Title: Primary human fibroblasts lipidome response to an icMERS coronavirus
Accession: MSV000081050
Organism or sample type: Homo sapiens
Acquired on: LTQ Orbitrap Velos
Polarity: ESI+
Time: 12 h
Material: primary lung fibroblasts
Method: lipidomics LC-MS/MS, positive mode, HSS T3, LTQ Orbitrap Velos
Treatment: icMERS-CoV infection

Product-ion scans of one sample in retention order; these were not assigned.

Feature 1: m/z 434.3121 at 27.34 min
- 314.3497 19
- 320.7332 29
- 322.9531 40
- 376.2619 41
- 378.2460 29
- 399.4350 13
- 416.4193 100
- 417.4143 45
- 419.2350 16
- 428.7212 14

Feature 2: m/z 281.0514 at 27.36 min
- 81.1020 16
- 179.2218 11
- 193.2253 10
- 207.1176 17
- 223.0782 22
- 224.8506 21
- 245.2133 29
- 253.0621 13
- 263.2337 100
- 264.2815 32

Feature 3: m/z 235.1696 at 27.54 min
- 118.0967 100
- 123.0526 11
- 151.1480 36
- 165.1483 23
- 175.2183 21
- 177.0220 14
- 179.1175 29
- 192.9994 21
- 217.2133 38
- 218.1959 23

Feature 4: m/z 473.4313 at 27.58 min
- 347.3341 28
- 357.3161 23
- 362.3510 20
- 410.4317 28
- 413.3866 27
- 417.2504 73
- 419.4127 18
- 428.4130 25
- 455.3978 100
- 456.3378 49

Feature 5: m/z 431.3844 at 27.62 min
- 173.0925 24
- 174.0758 21
- 227.1411 18
- 228.1243 57
- 229.2317 53
- 244.1042 71
- 245.1293 100
- 312.2860 21
- 313.2753 17
- 415.3246 27

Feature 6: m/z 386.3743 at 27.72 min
- 98.0688 14
- 250.2981 11
- 282.2714 14
- 323.2282 20
- 327.3922 11
- 341.3202 43
- 350.3264 19
- 368.2993 100
- 369.2592 61
- 377.9549 11

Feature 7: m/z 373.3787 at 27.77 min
- 95.1131 36
- 128.9542 100
- 152.9477 48
- 180.8801 41
- 225.2784 48
- 227.8652 41
- 243.0366 46
- 284.2654 60
- 312.3171 73
- 371.2728 67

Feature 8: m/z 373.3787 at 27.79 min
- 243.1814 16
- 247.1261 15
- 284.2081 26
- 289.3337 19
- 314.1629 13
- 315.2965 13
- 317.2967 17
- 328.3146 55
- 355.3547 100
- 356.4100 37

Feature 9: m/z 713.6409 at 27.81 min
- 328.3289 100
- 385.2260 14
- 615.7780 13
- 635.6130 24
- 654.4939 15
- 655.5254 18
- 656.5161 13
- 695.3579 36
- 696.7190 14
- 713.6324 29

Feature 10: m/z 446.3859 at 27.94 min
- 226.1265 70
- 308.3660 13
- 373.2342 10
- 383.3478 14
- 386.2423 19
- 400.3894 10
- 428.2735 32
- 429.2439 47
- 430.2238 100
- 431.3139 13

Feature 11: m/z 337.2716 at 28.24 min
- 95.0853 14
- 97.1013 6
- 109.1010 14
- 111.1171 6
- 123.1169 12
- 137.1320 5
- 151.1500 6
- 307.2808 8
- 319.2927 5
- 337.2717 100

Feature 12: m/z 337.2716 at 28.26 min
- 151.0755 8
- 153.0609 7
- 169.1323 10
- 179.1359 7
- 235.1263 10
- 253.2203 8
- 291.2346 10
- 301.3680 25
- 307.2672 100
- 319.2980 81

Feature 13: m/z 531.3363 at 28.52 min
- 430.2820 15
- 435.4734 13
- 446.0491 45
- 447.0074 23
- 471.2015 39
- 472.2989 16
- 473.4901 15
- 475.3752 68
- 513.4650 100
- 514.4669 15

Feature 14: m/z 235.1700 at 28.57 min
- 118.0729 100
- 123.0365 9
- 131.1178 12
- 132.0909 7
- 165.1177 8
- 167.0641 8
- 175.0261 10
- 179.1563 21
- 193.0999 10
- 217.1833 34

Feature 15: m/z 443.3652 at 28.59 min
- 223.0885 25
- 300.3425 12
- 311.2860 15
- 317.3061 24
- 387.2543 14
- 399.3305 9
- 401.1428 11
- 425.4407 67
- 426.4435 100
- 427.4128 39

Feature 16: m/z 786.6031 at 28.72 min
- 183.9709 100
- 184.8171 10
- 601.5992 20
- 701.5414 5
- 726.9348 8
- 727.7698 7
- 728.7587 7
- 743.2516 11
- 768.5997 6
- 769.6130 17

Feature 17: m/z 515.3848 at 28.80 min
- 427.2931 14
- 433.1575 15
- 436.9701 15
- 441.3779 15
- 455.3997 35
- 457.3282 21
- 459.4039 45
- 497.4505 100
- 498.3845 43
- 507.4644 17

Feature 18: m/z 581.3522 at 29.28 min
- 521.5614 27
- 522.8873 35
- 525.3107 35
- 540.4538 22
- 554.4780 22
- 562.7042 38
- 563.5992 100
- 564.5189 43
- 570.9583 26
- 572.5050 24

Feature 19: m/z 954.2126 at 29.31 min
- 340.1943 20
- 580.3199 100
- 597.6658 21
- 598.3440 61
- 649.3765 17
- 834.7053 42
- 868.8403 33
- 869.7057 20
- 936.7861 39
- 937.3948 41

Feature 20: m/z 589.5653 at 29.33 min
- 306.2652 100
- 445.3721 12
- 505.3585 30
- 515.5470 13
- 529.8674 15
- 530.6184 13
- 553.6198 21
- 571.6339 38
- 572.6035 33
- 573.4844 12

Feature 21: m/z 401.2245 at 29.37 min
- 311.2943 60
- 312.2979 17
- 345.1616 25
- 401.2238 100

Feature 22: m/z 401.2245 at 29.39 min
- 311.3359 100
- 312.3050 28
- 345.1848 36
- 383.3900 9

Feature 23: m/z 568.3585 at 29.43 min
- 401.2431 6
- 508.6965 5
- 522.7051 13
- 523.3758 100
- 533.4951 4
- 550.5359 9
- 551.5419 34

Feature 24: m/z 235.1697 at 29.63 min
- 118.0681 100
- 131.1499 5
- 135.1150 12
- 165.1020 12
- 175.1528 14
- 179.1480 16
- 191.1437 11
- 192.9401 9
- 207.2147 7
- 217.1804 53

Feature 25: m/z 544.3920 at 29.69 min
- 457.3733 15
- 459.2251 29
- 460.0988 13
- 482.7203 17
- 486.4859 17
- 497.4520 18
- 509.4459 28
- 513.4008 37
- 526.2577 100
- 527.3389 87

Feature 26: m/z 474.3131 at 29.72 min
- 195.1379 67
- 306.1262 8
- 325.3117 6
- 362.1877 100
- 418.2527 33

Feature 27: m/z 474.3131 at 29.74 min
- 362.2478 13
- 417.0057 5
- 418.2913 100
- 456.8441 15
- 457.4991 78

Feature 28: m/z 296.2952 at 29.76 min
- 97.0568 42
- 125.0536 38
- 170.0973 62
- 184.0987 39
- 198.1183 94
- 212.2674 42
- 226.1770 100
- 240.2439 42
- 278.1966 68
- 279.1602 69

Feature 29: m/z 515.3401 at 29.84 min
- 329.2768 16
- 375.2380 13
- 415.3029 16
- 452.5525 11
- 455.3388 31
- 457.2341 21
- 459.3824 100
- 496.7987 16
- 497.4849 62
- 498.4733 29

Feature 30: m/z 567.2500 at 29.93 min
- 211.2651 11
- 322.0392 17
- 482.2603 5
- 507.4904 19
- 509.2397 7
- 548.3817 5
- 549.5359 51
- 550.4885 100

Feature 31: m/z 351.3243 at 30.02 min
- 123.0914 12
- 137.0912 8
- 165.1262 8
- 191.1742 8
- 193.2090 10
- 275.2773 10
- 291.0989 8
- 295.1667 11
- 315.3925 31
- 333.3413 100

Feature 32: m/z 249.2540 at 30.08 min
- 118.0813 30
- 132.0559 100
- 133.1644 7
- 160.0627 16
- 161.0353 5
- 176.0949 34
- 231.2705 4

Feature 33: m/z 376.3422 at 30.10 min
- 128.9530 100
- 136.9403 60
- 205.8915 53
- 256.0376 52
- 301.0532 52
- 339.8788 47
- 361.9972 49

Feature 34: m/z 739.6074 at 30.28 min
- 381.2695 18
- 399.3662 100
- 433.8954 16
- 639.6154 31
- 665.7578 53
- 680.6809 27
- 717.4981 22
- 721.6732 62
- 722.7270 36
- 739.5977 64

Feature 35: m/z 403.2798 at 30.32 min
- 137.0186 23
- 329.2426 100
- 403.2794 12

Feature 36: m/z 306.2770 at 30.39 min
- 95.0872 13
- 109.0332 10
- 123.1315 17
- 181.1508 13
- 219.1792 17
- 220.1675 14
- 229.1763 12
- 262.1385 11
- 278.2648 13
- 288.3276 100

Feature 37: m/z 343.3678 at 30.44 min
- 95.0526 36
- 96.9819 30
- 109.0994 28
- 111.0627 18
- 240.2279 27
- 269.3310 64
- 286.3199 32
- 287.3124 100
- 311.3610 50
- 326.2941 17

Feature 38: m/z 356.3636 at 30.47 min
- 143.0735 18
- 277.1591 17
- 282.3151 47
- 285.0103 23
- 286.0098 32
- 287.0063 30
- 296.3301 31
- 314.0164 16
- 327.2802 17
- 338.3445 100

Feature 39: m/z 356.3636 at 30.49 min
- 201.1753 22
- 268.1468 21
- 270.1245 26
- 282.2505 45
- 296.2654 100
- 297.1663 18
- 311.3569 35
- 312.3457 18
- 339.4194 86
- 347.8478 26

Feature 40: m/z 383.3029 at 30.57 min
- 95.9587 8
- 228.1926 17
- 271.3169 13
- 295.2580 10
- 299.2990 7
- 323.2748 30
- 327.2379 14
- 341.3337 15
- 347.2622 11
- 365.3987 100

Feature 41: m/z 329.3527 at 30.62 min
- 98.9840 100
- 159.8695 6
- 202.8444 6
- 203.1426 9
- 209.0977 8
- 226.8864 21
- 230.8876 6
- 255.1186 12
- 268.2641 10
- 315.1653 6

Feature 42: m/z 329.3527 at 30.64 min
- 175.0310 15
- 189.1202 13
- 209.2216 15
- 250.9407 55
- 252.9664 100
- 255.1490 21
- 273.1724 22
- 284.3345 49
- 311.2310 57
- 312.3127 38

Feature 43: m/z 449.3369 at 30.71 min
- 291.2989 6
- 319.1993 6
- 345.3806 8
- 389.4562 9
- 391.3781 10
- 393.3670 11
- 403.4211 8
- 404.3037 8
- 431.4825 100
- 432.4575 18

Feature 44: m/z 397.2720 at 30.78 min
- 193.2327 14
- 271.1873 16
- 283.2528 14
- 311.9276 20
- 323.3327 24
- 337.2033 39
- 341.3216 25
- 361.4171 29
- 379.3211 100
- 380.3600 16

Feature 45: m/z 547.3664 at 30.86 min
- 403.4272 22
- 463.0067 40
- 485.4880 18
- 487.2578 29
- 488.5794 36
- 491.3500 30
- 525.5087 21
- 528.9023 34
- 529.6055 100
- 530.4623 91

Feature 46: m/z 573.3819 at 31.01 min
- 307.1543 12
- 388.0506 19
- 435.5159 14
- 497.0121 12
- 514.7049 35
- 515.3942 22
- 537.4987 23
- 555.5759 100
- 556.4495 58
- 557.5883 14

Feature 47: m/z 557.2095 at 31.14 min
- 183.0817 14
- 340.0247 12
- 538.5764 8
- 539.6176 37
- 540.2746 100

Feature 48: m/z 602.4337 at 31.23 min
- 354.3098 39
- 515.3865 92
- 516.8466 73
- 529.4781 30
- 543.4597 29
- 555.4698 37
- 567.5063 49
- 584.4970 87
- 585.4872 100
- 593.8265 49

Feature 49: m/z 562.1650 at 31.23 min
- 361.2846 100
- 362.2885 25
- 379.2933 7
- 404.2061 18
- 405.2081 19
- 460.2690 25
- 461.2720 26
- 516.3344 6
- 517.3335 12
- 562.1655 7

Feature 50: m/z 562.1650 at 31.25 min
- 361.3170 57
- 362.4199 15
- 502.5621 5
- 515.2996 5
- 516.4140 56
- 517.4036 100
- 543.5762 7
- 544.5731 5

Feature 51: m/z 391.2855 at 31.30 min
- 71.1004 16
- 85.0549 13
- 113.0691 36
- 141.0556 12
- 148.9762 89
- 166.9769 21
- 233.0741 27
- 261.0780 36
- 279.1751 100
- 289.1831 10

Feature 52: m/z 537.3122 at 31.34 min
- 281.0579 17
- 282.2408 13
- 415.3010 11
- 477.3674 17
- 479.1577 8
- 501.5292 8
- 504.2519 50
- 519.4890 68
- 520.1771 100
- 521.2081 7

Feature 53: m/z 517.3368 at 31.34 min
- 348.1442 13
- 349.1469 13
- 403.2032 9
- 404.2068 55
- 405.2097 100
- 460.2693 14
- 461.2724 53
- 517.3335 8

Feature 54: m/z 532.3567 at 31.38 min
- 447.0972 40
- 471.7258 16
- 472.4576 20
- 473.4997 31
- 474.4379 34
- 475.3789 26
- 476.3032 100
- 488.5493 19
- 514.4908 79
- 515.4997 83

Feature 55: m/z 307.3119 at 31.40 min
- 57.0371 6
- 109.1059 7
- 137.1680 6
- 149.1696 10
- 166.9598 6
- 177.1442 10
- 205.1728 11
- 247.2924 9
- 289.2945 100
- 290.2582 7

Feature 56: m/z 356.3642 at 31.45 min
- 89.9933 17
- 278.2592 6
- 297.2099 20
- 300.2246 13
- 338.3454 100
- 339.3021 21

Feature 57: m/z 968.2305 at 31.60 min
- 340.0632 23
- 543.0186 5
- 566.2286 7
- 576.2708 7
- 594.2581 100
- 612.3584 62
- 617.9674 5
- 876.6680 5
- 883.6267 13
- 950.9240 18

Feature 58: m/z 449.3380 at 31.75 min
- 305.2745 9
- 329.3082 12
- 371.3221 6
- 391.3958 21
- 403.4758 6
- 404.3622 8
- 406.3927 12
- 407.3236 11
- 408.3749 10
- 431.4266 100

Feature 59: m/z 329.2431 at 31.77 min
- 197.1745 10
- 209.1205 14
- 251.0663 57
- 253.0045 100
- 255.1935 17
- 266.9536 10
- 268.3185 11
- 269.1320 19
- 293.1476 11
- 310.7694 19

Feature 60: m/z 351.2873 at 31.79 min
- 109.0806 12
- 111.1258 11
- 165.1929 11
- 179.1746 9
- 195.2312 8
- 249.2354 12
- 253.2643 10
- 293.3562 14
- 333.4115 100
- 334.2467 15

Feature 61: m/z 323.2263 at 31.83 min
- 97.0837 11
- 123.1210 7
- 125.0592 7
- 137.0973 12
- 169.1770 10
- 183.1274 10
- 263.3234 10
- 265.2737 16
- 295.2847 9
- 305.1899 100

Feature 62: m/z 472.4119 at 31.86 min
- 329.2699 18
- 345.2728 48
- 346.2939 100
- 387.3699 24
- 412.2930 12
- 414.3465 17
- 417.2422 26
- 427.5070 18
- 454.4984 34
- 455.4587 46

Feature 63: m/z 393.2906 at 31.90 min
- 113.0619 33
- 114.0325 20
- 148.9886 88
- 149.9988 74
- 150.9666 48
- 280.1719 71
- 281.1704 100
- 335.3440 21
- 375.4240 33
- 376.3532 36

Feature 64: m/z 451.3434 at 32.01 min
- 391.3513 17
- 392.3036 22
- 393.2752 9
- 406.3299 11
- 408.3876 9
- 410.3307 12
- 415.5058 19
- 421.3846 8
- 433.3954 100
- 434.3727 8

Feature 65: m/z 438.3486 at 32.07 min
- 392.4573 20
- 393.3506 100
- 420.4571 14
- 421.3828 17

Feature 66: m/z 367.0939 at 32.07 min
- 95.0859 49
- 97.1009 32
- 109.1012 70
- 111.1169 44
- 123.1171 100
- 137.1329 64
- 167.1042 55
- 168.8673 33
- 296.3016 34
- 349.2562 33

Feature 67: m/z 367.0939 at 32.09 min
- 122.9818 8
- 247.2495 5
- 293.2719 6
- 307.3623 14
- 309.0560 100
- 310.3383 6
- 311.3730 9
- 325.3534 5
- 340.1416 30
- 349.3396 91

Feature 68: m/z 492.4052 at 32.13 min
- 407.4133 17
- 411.2313 15
- 432.4159 29
- 433.4280 17
- 434.4537 26
- 447.3681 100
- 448.4810 23
- 456.3676 17
- 474.4162 95
- 475.4553 97

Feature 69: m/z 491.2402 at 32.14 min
- 100.1125 3
- 123.1170 2
- 184.8894 8
- 206.9797 3
- 223.9784 3
- 224.9791 54
- 393.3442 2
- 487.2100 9
- 489.2243 42
- 491.2404 100

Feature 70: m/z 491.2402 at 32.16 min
- 184.9024 8
- 206.9545 11
- 274.2028 14
- 329.3034 12
- 375.4400 9
- 391.3049 19
- 431.3834 33
- 433.2803 11
- 473.4283 100
- 474.4191 38

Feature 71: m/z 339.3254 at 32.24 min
- 95.0852 25
- 97.1010 15
- 109.1009 22
- 111.1168 11
- 121.1011 11
- 123.1168 15
- 303.3051 20
- 321.2785 12
- 321.3160 19
- 339.3210 100

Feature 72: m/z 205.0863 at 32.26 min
- 119.0458 46
- 135.1173 79
- 149.1329 76
- 163.1473 72
- 187.0183 100

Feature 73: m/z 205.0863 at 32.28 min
- 69.0032 13
- 72.0395 8
- 121.0119 49
- 135.0860 11
- 149.0561 100
- 163.1317 9
- 173.0617 8
- 176.9982 8
- 187.1342 34
- 188.0091 17

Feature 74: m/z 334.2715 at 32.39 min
- 136.0898 22
- 203.2131 66
- 204.1313 23
- 215.1272 20
- 236.2444 20
- 274.2799 25
- 288.2664 61
- 304.3044 24
- 316.2762 100
- 317.2996 24

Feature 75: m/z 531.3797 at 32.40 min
- 209.1286 14
- 292.2022 100
- 293.2055 27
- 363.1685 10
- 419.1983 13
- 456.3595 9
- 457.3632 7
- 512.4194 17
- 513.4255 16
- 516.4000 8

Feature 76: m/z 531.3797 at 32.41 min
- 292.2219 17
- 293.2245 10
- 419.2023 19
- 447.3074 12
- 473.3159 17
- 475.3145 100
- 512.4489 29
- 513.4877 59
- 514.5283 19
- 516.4941 13

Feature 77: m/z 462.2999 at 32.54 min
- 120.9819 12
- 137.0008 29
- 138.9926 31
- 148.9883 6
- 162.0088 100
- 163.0039 54
- 178.0275 69
- 179.0353 62
- 359.0281 4

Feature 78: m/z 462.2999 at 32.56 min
- 136.8555 12
- 162.0200 40
- 177.9740 50
- 179.0341 10
- 373.2471 6
- 399.3893 9
- 402.2459 10
- 405.3071 7
- 444.4808 26
- 445.3022 100

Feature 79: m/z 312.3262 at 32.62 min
- 200.1370 9
- 228.1421 16
- 242.2191 11
- 252.2606 11
- 257.1066 17
- 267.2595 24
- 276.1563 16
- 277.3055 11
- 294.2354 100
- 295.2655 31

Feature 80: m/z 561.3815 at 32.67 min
- 361.3704 10
- 442.2784 13
- 476.3300 10
- 477.3150 11
- 501.5283 16
- 503.5543 34
- 516.5046 24
- 543.5049 100
- 544.4712 25
- 555.6339 9

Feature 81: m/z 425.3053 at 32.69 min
- 267.2407 5
- 313.2465 13
- 323.2938 10
- 341.2794 32
- 365.3625 8
- 367.3695 5
- 369.3083 100
- 370.3497 6
- 407.4595 29
- 408.4062 16

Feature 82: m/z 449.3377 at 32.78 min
- 123.0506 14
- 268.3290 5
- 329.3012 6
- 347.2083 8
- 376.3983 6
- 389.4385 19
- 391.4201 7
- 393.2196 6
- 404.1877 7
- 431.3577 100

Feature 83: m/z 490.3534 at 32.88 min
- 329.2057 13
- 371.3748 4
- 405.2335 4
- 434.0975 6
- 455.2725 17
- 472.2624 13
- 473.3686 100
- 480.3014 4
- 481.6791 10

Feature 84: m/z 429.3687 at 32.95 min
- 208.9391 27
- 311.3794 28
- 318.9908 99
- 341.1309 100
- 342.0781 26
- 345.1987 29
- 359.0784 54
- 371.0720 39
- 411.4307 91
- 412.2696 31

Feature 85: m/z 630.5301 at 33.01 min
- 475.5017 8
- 476.5001 12
- 518.4491 100
- 519.4717 21
- 613.3049 8

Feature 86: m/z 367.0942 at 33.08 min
- 95.0854 78
- 97.1013 69
- 109.1012 71
- 111.1165 53
- 123.1171 100
- 128.9524 52
- 129.0703 44
- 135.1162 54
- 139.1119 50
- 349.3350 70

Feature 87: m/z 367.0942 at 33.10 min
- 109.0049 7
- 307.1952 10
- 308.2087 7
- 309.1520 70
- 311.0924 10
- 321.3696 6
- 331.3846 23
- 337.3321 11
- 340.1273 18
- 349.4162 100

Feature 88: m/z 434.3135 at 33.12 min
- 320.9958 49
- 322.9205 59
- 324.9283 23
- 374.2659 20
- 375.2422 42
- 376.3103 66
- 377.3229 25
- 398.1758 28
- 416.4192 100
- 417.3120 66

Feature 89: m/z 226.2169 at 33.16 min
- 71.9788 34
- 123.0264 15
- 138.1327 18
- 166.1133 45
- 167.1393 33
- 180.1369 18
- 193.1306 37
- 208.1355 100
- 209.1971 30
- 209.9100 13

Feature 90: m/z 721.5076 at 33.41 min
- 184.1096 100
- 597.7349 21
- 606.7271 17
- 636.2841 17
- 647.6218 13
- 661.4734 30
- 663.7328 18
- 677.3482 13
- 703.6534 26
- 704.6721 28

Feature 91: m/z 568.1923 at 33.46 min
- 371.0915 41
- 483.1595 17
- 505.4315 22
- 519.1496 100
- 524.7362 10
- 532.3936 18
- 549.5732 23
- 550.7091 30
- 551.5893 43
- 559.5496 12

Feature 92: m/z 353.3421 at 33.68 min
- 97.1010 23
- 109.1011 54
- 111.1168 26
- 123.1169 32
- 125.0963 23
- 149.1323 44
- 151.1479 24
- 191.1793 22
- 335.3300 25
- 353.3378 100

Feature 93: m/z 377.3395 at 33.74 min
- 95.0471 11
- 137.0802 12
- 195.1546 25
- 251.2581 11
- 265.2506 14
- 317.2799 11
- 341.3185 36
- 359.3612 100
- 360.2885 30
- 368.9675 16

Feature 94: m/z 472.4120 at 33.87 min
- 360.9713 20
- 386.7599 37
- 388.0962 21
- 410.4950 18
- 412.3902 26
- 416.4519 19
- 417.3895 65
- 437.4908 17
- 454.3952 100
- 455.3961 91

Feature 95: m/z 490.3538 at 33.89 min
- 151.1424 8
- 329.2018 10
- 378.3044 9
- 405.3035 9
- 455.4245 18
- 472.4050 28
- 473.3850 100
- 481.8214 6

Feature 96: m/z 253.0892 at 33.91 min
- 59.0260 11
- 83.0194 5
- 85.0773 7
- 123.1017 12
- 165.1171 7
- 191.1123 5
- 193.1497 12
- 195.1244 20
- 211.1811 17
- 235.2706 100

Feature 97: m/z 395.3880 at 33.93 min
- 109.1340 11
- 123.0713 8
- 137.1367 11
- 151.0771 12
- 165.1044 12
- 191.2085 11
- 335.2899 13
- 351.3438 12
- 377.3862 100
- 378.2814 15

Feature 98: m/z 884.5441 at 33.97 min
- 227.1347 55
- 468.4903 22
- 493.2678 25
- 797.7515 100
- 798.6717 56
- 800.8036 43
- 825.4517 41
- 826.5369 23
- 850.7405 24
- 866.6707 100

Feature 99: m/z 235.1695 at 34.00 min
- 118.0448 100
- 136.9926 12
- 151.0920 12
- 161.1098 5
- 165.0712 7
- 175.1481 8
- 179.2096 14
- 189.1994 8
- 193.1147 11
- 217.1729 58

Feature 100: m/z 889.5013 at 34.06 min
- 407.3168 11
- 487.3820 4
- 505.2939 100
- 871.6037 10

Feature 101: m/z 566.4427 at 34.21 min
- 369.4545 100
- 426.5159 6
- 467.1274 4
- 481.8685 5
- 486.0973 4
- 507.5124 7
- 521.6274 6
- 530.5074 5
- 548.5778 53
- 549.6185 38

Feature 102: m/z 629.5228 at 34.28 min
- 363.2743 2
- 431.3372 18
- 461.3354 2
- 475.4002 7
- 487.3997 3
- 517.3979 34
- 543.4622 8
- 614.5009 2
- 629.5234 100

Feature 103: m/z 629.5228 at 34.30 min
- 431.4339 22
- 461.4573 5
- 475.4977 7
- 487.5097 7
- 517.4691 100
- 518.4154 5
- 543.5805 17

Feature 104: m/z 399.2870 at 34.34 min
- 198.9760 16
- 255.1297 20
- 273.1694 5
- 299.1625 100
- 337.3654 6
- 338.9510 8
- 353.3990 17
- 363.3724 6
- 381.3989 31
- 382.4586 7

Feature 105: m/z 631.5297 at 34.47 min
- 431.3372 1
- 432.3403 3
- 433.3432 1
- 476.4032 3
- 517.3983 2
- 518.4006 11
- 519.4035 10
- 544.4641 2
- 545.4686 2
- 631.5295 100

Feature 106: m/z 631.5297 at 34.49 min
- 431.3601 9
- 432.3600 22
- 433.3810 16
- 476.4377 14
- 477.5045 8
- 517.4443 17
- 518.4540 88
- 519.4385 100
- 544.5266 13
- 545.4961 17

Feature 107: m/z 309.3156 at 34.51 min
- 81.0645 13
- 97.1294 21
- 109.0490 17
- 111.0196 19
- 123.0419 21
- 125.1311 12
- 137.0825 16
- 265.0896 10
- 273.2598 12
- 291.2004 100

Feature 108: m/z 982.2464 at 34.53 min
- 412.3182 9
- 608.3066 100
- 609.4591 9
- 626.3349 55
- 727.8395 15
- 794.5802 10
- 866.8058 10
- 894.6949 11
- 938.8574 9
- 943.6519 10

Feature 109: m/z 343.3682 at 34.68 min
- 240.2776 95
- 243.0899 35
- 259.2163 100
- 283.1805 37
- 287.2244 37
- 301.2450 24
- 307.3067 35
- 313.1171 75
- 325.3663 40
- 326.2982 22

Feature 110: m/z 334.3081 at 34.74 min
- 203.1475 12
- 208.1579 12
- 232.8611 10
- 247.0784 20
- 255.1100 17
- 263.0979 11
- 289.2473 20
- 292.1094 15
- 316.3061 100
- 317.2752 14

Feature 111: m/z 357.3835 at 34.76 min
- 111.1140 13
- 189.2144 26
- 283.3184 26
- 284.2131 14
- 297.3069 14
- 298.3277 14
- 301.2157 24
- 311.3173 29
- 314.9854 39
- 339.3879 100

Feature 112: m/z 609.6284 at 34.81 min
- 312.3341 100
- 355.0923 29
- 551.5272 4
- 553.4420 14
- 591.5302 8
- 592.6299 7

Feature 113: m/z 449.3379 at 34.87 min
- 191.2265 5
- 277.2378 5
- 307.3578 5
- 376.4501 6
- 389.3508 25
- 391.3882 5
- 404.7765 5
- 407.3542 6
- 431.3912 100
- 432.3730 13

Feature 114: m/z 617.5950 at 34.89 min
- 320.3158 100
- 532.5562 4
- 533.3016 7
- 543.5321 5
- 557.5423 5
- 560.3225 6
- 599.5021 16
- 600.4691 11

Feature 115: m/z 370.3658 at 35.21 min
- 313.2452 4
- 352.4042 100
- 353.3523 16
- 355.2669 5

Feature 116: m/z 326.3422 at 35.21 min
- 266.0042 1
- 266.9889 2
- 298.3112 1
- 326.3420 100

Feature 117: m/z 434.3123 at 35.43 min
- 189.1705 23
- 321.0654 28
- 321.9907 29
- 322.9808 68
- 333.3683 19
- 374.1240 33
- 375.3098 25
- 415.7454 19
- 416.4197 100
- 417.3978 66

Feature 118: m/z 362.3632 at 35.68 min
- 148.8782 25
- 204.1092 16
- 207.1879 18
- 274.3177 17
- 299.1200 17
- 317.2475 17
- 318.3645 17
- 321.8651 23
- 344.2751 39
- 345.3034 100
